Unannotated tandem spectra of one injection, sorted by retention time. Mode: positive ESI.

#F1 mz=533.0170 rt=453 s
strong (>30%): 365.097
medium (5-30%): 282.264 347.082 366.101 531.379
weak (<5%): 86.069 104.972 184.960 191.005 192.005 192.988 197.024 203.035 281.282 299.297 309.093 355.073 367.099 530.466

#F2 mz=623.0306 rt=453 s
strong (>30%): 540.003 623.030
medium (5-30%): 269.925 289.932 331.943 351.949 365.102 393.962 413.965 415.966 455.980 475.989 476.994 477.986 540.999 558.013 621.415
weak (<5%): 118.062 290.919 329.940 349.954 373.953 395.960 457.979 478.985 619.437 620.447

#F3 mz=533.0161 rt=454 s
strong (>30%): 365.097
medium (5-30%): 203.036 282.267 366.102 367.098 531.380
weak (<5%): 123.016 146.887 165.031 176.048 178.042 192.006 253.027 267.109 281.280 299.294 363.167 530.378 531.481

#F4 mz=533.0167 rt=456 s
strong (>30%): 365.097
medium (5-30%): 282.269 366.099 367.107 531.385
weak (<5%): 105.042 119.059 203.033 299.297 363.169

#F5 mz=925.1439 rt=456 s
strong (>30%): 925.143
medium (5-30%): 99.052 117.065 157.099 186.106 365.098 527.154
weak (<5%): 81.002 87.014 101.066 115.051 175.114 177.097 233.162 244.148 368.733 390.243 493.222 505.335 607.414 679.486 689.222 743.499 921.948 922.715 923.630

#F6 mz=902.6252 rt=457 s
strong (>30%): 902.628
medium (5-30%): 157.081 175.115 186.104 365.096 621.409 853.592
weak (<5%): 80.999 99.053 115.047 117.065 157.100 177.100 215.131 233.161 244.150 273.174 289.170 291.202 300.782 313.187 347.089 389.239 447.286 448.285 505.327 563.378 564.380 679.459 680.464 795.542 844.234 896.578 900.158

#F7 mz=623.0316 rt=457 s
strong (>30%): 540.002 558.017 623.031
medium (5-30%): 269.925 289.934 331.943 351.948 365.101 393.963 413.967 415.966 455.983 457.974 475.989 477.984 541.007
weak (<5%): 352.938 411.975 620.445 621.429

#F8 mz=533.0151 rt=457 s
strong (>30%): 365.098
medium (5-30%): 282.265 366.100 531.379
weak (<5%): 107.060 188.010 203.032 217.091 299.299 347.089 363.161 367.101 381.786 531.330 531.487

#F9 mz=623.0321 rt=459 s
strong (>30%): 477.984 540.001 623.032
medium (5-30%): 289.931 289.996 331.942 351.953 354.935 365.099 373.952 393.962 413.966 415.963 455.983 457.971 475.993 541.005 558.012
weak (<5%): 309.941 619.440 620.432

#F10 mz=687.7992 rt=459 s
strong (>30%): 685.439 687.794
medium (5-30%): 117.064 158.070 164.998 176.009 176.044 186.104 190.889 215.128 244.150 313.184 365.096 366.101 389.247 410.249 447.286 505.322 527.159 555.356 589.471 679.458 681.439 684.439 684.565
weak (<5%): 325.103 347.084 461.291 468.297 509.144

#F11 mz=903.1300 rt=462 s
strong (>30%): 903.125
medium (5-30%): 117.066 157.096 186.106 447.288
weak (<5%): 99.052 118.072 132.081 133.062 157.081 166.069 175.112 208.872 215.131 233.159 244.150 291.196 331.199 365.100 366.101 387.225 389.241 395.203 505.329 527.151 563.378 621.425 679.461 737.494 739.467 794.522 853.580 900.146 901.370 901.590

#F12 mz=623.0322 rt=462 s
strong (>30%): 477.984 540.003 558.015 623.032
medium (5-30%): 289.926 290.912 329.945 331.945 349.953 351.952 353.946 365.098 373.966 391.965 393.964 413.972 415.967 455.983 475.989 541.006 620.442
weak (<5%): 184.966 269.921 478.976 559.014 621.419

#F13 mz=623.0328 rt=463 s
strong (>30%): 477.984 540.004 623.032
medium (5-30%): 269.922 282.274 331.942 351.948 365.100 393.964 395.956 413.969 415.967 455.985 475.991 541.001 558.023
weak (<5%): 125.965 162.029 478.993 620.451 621.410

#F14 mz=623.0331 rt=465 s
strong (>30%): 540.005 623.031
medium (5-30%): 287.936 289.931 311.937 331.952 351.955 393.964 413.971 415.973 455.985 475.993 477.983 541.005 558.016 620.438 621.393
weak (<5%): 269.923 291.925 365.096 391.966 456.985

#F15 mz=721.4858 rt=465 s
strong (>30%): 721.486
medium (5-30%): 99.052 117.064 123.016 133.063 175.108 303.189 365.097 380.236 403.241 423.057 463.287 551.337 563.377 606.893 607.384 608.409 621.435 663.446 685.436 718.962 719.232 719.456
weak (<5%): 122.068 130.075 190.886 215.133 255.143 313.188 389.245 447.275 448.835 462.278 577.860 614.933 664.466

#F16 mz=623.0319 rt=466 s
strong (>30%): 540.003 558.012 623.030
medium (5-30%): 125.965 287.931 289.932 290.913 292.910 331.943 351.947 365.094 373.957 389.242 393.965 413.971 415.964 455.986 475.986 477.986 478.979 541.004 621.411
weak (<5%): 204.953 245.923 291.924 311.933 353.944 395.986 433.981 457.972 477.005 520.010

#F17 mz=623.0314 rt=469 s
strong (>30%): 477.985 540.003 623.030
medium (5-30%): 287.940 292.916 331.945 351.959 365.096 393.964 413.969 415.968 455.983 457.978 475.989 478.964 494.001 541.010 558.016 620.406 621.397
weak (<5%): 248.970 290.922 354.935 391.968 447.294

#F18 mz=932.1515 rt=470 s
strong (>30%): 932.153
medium (5-30%): 186.104 233.159 365.096 389.248 621.418
weak (<5%): 87.016 117.066 151.053 157.084 175.111 218.063 244.153 324.881 366.093 371.230 423.063 445.293 447.280 503.312 505.342 506.324 527.143 564.377 679.449 735.474 737.535 795.534 854.577 911.652 912.632 929.675 930.331 930.634

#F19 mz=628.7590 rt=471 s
strong (>30%): 365.096 628.756
medium (5-30%): 123.016 157.082 186.105 355.068 366.100 389.250 438.291 438.785
weak (<5%): 154.063 215.123 233.072 249.094 284.801 371.088 380.729 419.028 467.296 585.534 625.379 626.421

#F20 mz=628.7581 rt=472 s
strong (>30%): 365.098 628.756
medium (5-30%): 157.080 409.258 625.380
weak (<5%): 117.063 197.062 226.031 233.160 251.109 280.032 286.823 366.102 371.223 389.237 467.311 500.762 505.338 545.359 621.414 626.399

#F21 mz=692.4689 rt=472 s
strong (>30%): 527.157 689.210 690.216 692.467
medium (5-30%): 117.064 347.079 351.211 359.221 365.096 366.105 389.246 446.267 447.275 475.302 505.326 528.145 591.402 621.413 679.445 689.434 689.520 689.694 690.517
weak (<5%): 161.093 405.253

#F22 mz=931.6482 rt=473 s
strong (>30%): 931.649
medium (5-30%): 117.065 175.113 365.094 423.054 447.289 527.158 563.373 737.503
weak (<5%): 99.053 157.081 186.107 198.107 215.127 233.157 289.087 430.803 505.320 528.176 545.359 619.401 621.414 689.220 738.554 853.581 929.681

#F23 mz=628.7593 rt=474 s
strong (>30%): 365.097 628.759
medium (5-30%): 291.073 366.103 389.244 438.280 447.289 563.373 625.366
weak (<5%): 101.042 299.097 496.331 626.402

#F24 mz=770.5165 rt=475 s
strong (>30%): 770.519
medium (5-30%): 89.030 99.055 117.067 157.081 175.112 215.124 309.171 365.098 389.249 423.069 438.192 447.282 476.303 505.313 513.815 563.359 564.389 592.373 592.883 621.392 679.464 737.512 755.857 766.988 767.481 767.575 767.630
weak (<5%): 81.001 225.094 267.159 433.272 438.785 527.150 714.612 767.413

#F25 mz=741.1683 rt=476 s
strong (>30%): 741.167
medium (5-30%): 87.015 99.052 117.065 175.112 186.106 233.162 365.096 389.251 461.291 467.808 490.299 491.311 519.351 527.158 737.516 739.360
weak (<5%): 89.029 123.021 140.044 157.099 164.998 215.129 244.145 319.107 409.759 432.269 447.290 448.275 467.299 597.396 737.986

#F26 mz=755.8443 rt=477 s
strong (>30%): 365.100 755.844
medium (5-30%): 99.048 132.080 157.097 175.113 297.114 309.122 345.155 347.087 375.233 389.250 431.269 451.286 454.274 454.774 479.280 483.301 511.824 512.316 527.154 541.852 549.327 585.123 621.420 628.414 629.424 637.411 689.214 752.491 753.458 753.685

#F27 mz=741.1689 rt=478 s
strong (>30%): 741.167
medium (5-30%): 117.065 132.079 157.079 365.096 432.259 739.479
weak (<5%): 99.053 115.049 157.100 166.107 237.139 351.223 377.204 389.236 438.782 447.284 461.298 468.307 489.308 565.397 577.386 606.903 679.471 694.960

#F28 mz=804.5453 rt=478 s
strong (>30%): 804.544
medium (5-30%): 115.049 120.941 132.078 133.061 144.058 166.068 175.110 351.169 359.209 365.100 381.244 410.238 425.257 432.263 505.322 507.903 563.356 606.385 621.429 689.240 703.614 704.618 746.508 801.580 801.660 802.616
weak (<5%): 425.776 431.265 600.382 802.554

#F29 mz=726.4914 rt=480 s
strong (>30%): 726.491
medium (5-30%): 365.097 567.320 623.384 642.429 685.438 686.438
weak (<5%): 99.051 107.941 133.066 175.115 176.114 177.088 343.214 352.199 381.219 389.253 431.781 439.767 475.307 505.325 511.254 555.352 607.418 613.393 621.423 663.452 687.436 723.411 723.489

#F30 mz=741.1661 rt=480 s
strong (>30%): 741.168
medium (5-30%): 157.102 180.088 186.104 365.098 527.154 737.241 737.499 739.522
weak (<5%): 81.003 99.050 117.066 175.112 345.201 345.698 438.286 447.291 448.287 461.298 467.308 489.314 519.346 577.346 664.446 667.435 679.463 681.646 689.199 725.472 737.740

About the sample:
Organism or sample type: Amycolatopsis sp. AA4
Mass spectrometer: impact HD
Sample: medium: ISP2 agar; genome: CP024894; strain: AA4; extract: 50% methanol in water; time: 4 days; method: C18 reversed phase, positive ESI, Q-TOF (impact HD)
Title: Amycolatopsis sp AA4 - small dataset
Keywords: Amycolatopsis, Actinobacteria
